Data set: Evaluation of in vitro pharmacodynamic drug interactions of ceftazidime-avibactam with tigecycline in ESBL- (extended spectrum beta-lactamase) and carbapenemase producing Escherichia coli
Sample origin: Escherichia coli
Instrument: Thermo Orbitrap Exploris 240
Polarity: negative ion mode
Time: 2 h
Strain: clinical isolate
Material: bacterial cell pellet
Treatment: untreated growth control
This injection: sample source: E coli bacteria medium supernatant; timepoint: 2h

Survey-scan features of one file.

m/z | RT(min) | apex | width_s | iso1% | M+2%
251.0594 | 0.81 | 1.4e5 | 7 | - | -
707.4870 | 0.83 | 1.4e6 | 6 | 48 | 12
722.5055 | 0.83 | 5.7e5 | 7 | - | -
679.4551 | 0.83 | 4.8e5 | 6 | - | -
82.8345 | 0.83 | 4.7e5 | 6 | - | -
763.5133 | 0.83 | 4.6e5 | 6 | - | -
743.4867 | 0.83 | 4.5e5 | 5 | - | -
85.9491 | 0.83 | 4.4e5 | 7 | - | -
309.1533 | 0.83 | 4.2e5 | 4 | - | -
313.2750 | 0.83 | 2.3e5 | 6 | - | -
311.2230 | 0.83 | 2.0e5 | 5 | - | -
317.1973 | 0.83 | 1.7e5 | 6 | - | -
286.2025 | 0.83 | 1.7e5 | 5 | - | -
183.1028 | 0.83 | 1.3e5 | 6 | - | -
171.1392 | 0.84 | 2.0e6 | 4 | - | -
83.0584 | 0.84 | 1.7e6 | 4 | - | -
269.2124 | 0.84 | 1.4e6 | 4 | - | -
255.1968 | 0.84 | 1.1e6 | 4 | - | -
79.9438 | 0.84 | 1.1e6 | 5 | - | -
211.1705 | 0.84 | 7.1e5 | 5 | - | -
665.4395 | 0.84 | 6.6e5 | 4 | - | -
83.1699 | 0.84 | 5.5e5 | 6 | - | -
788.5521 | 0.84 | 4.6e5 | 8 | 38 | -
283.2280 | 0.84 | 4.2e5 | 5 | - | -
81.5011 | 0.84 | 4.0e5 | 6 | - | -
771.5172 | 0.84 | 3.9e5 | 6 | - | -
80.0553 | 0.84 | 3.4e5 | 6 | - | -
735.4822 | 0.84 | 2.5e5 | 5 | 44 | -
247.1916 | 0.84 | 2.2e5 | 4 | - | -
321.1922 | 0.84 | 1.9e5 | 4 | - | -
295.1375 | 0.84 | 1.9e5 | 4 | - | -
305.1972 | 0.84 | 1.8e5 | 5 | - | -
421.2448 | 0.84 | 1.8e5 | 4 | - | -
789.5280 | 0.84 | 1.7e5 | 6 | - | -
663.4244 | 0.84 | 1.7e5 | 4 | - | -
251.1291 | 0.84 | 1.7e5 | 6 | - | -
347.2079 | 0.84 | 1.6e5 | 6 | - | -
747.7951 | 0.84 | 1.5e5 | 5 | - | -
327.2543 | 0.84 | 1.0e5 | 2 | - | -
285.1345 | 0.85 | 2.5e5 | 6 | - | -
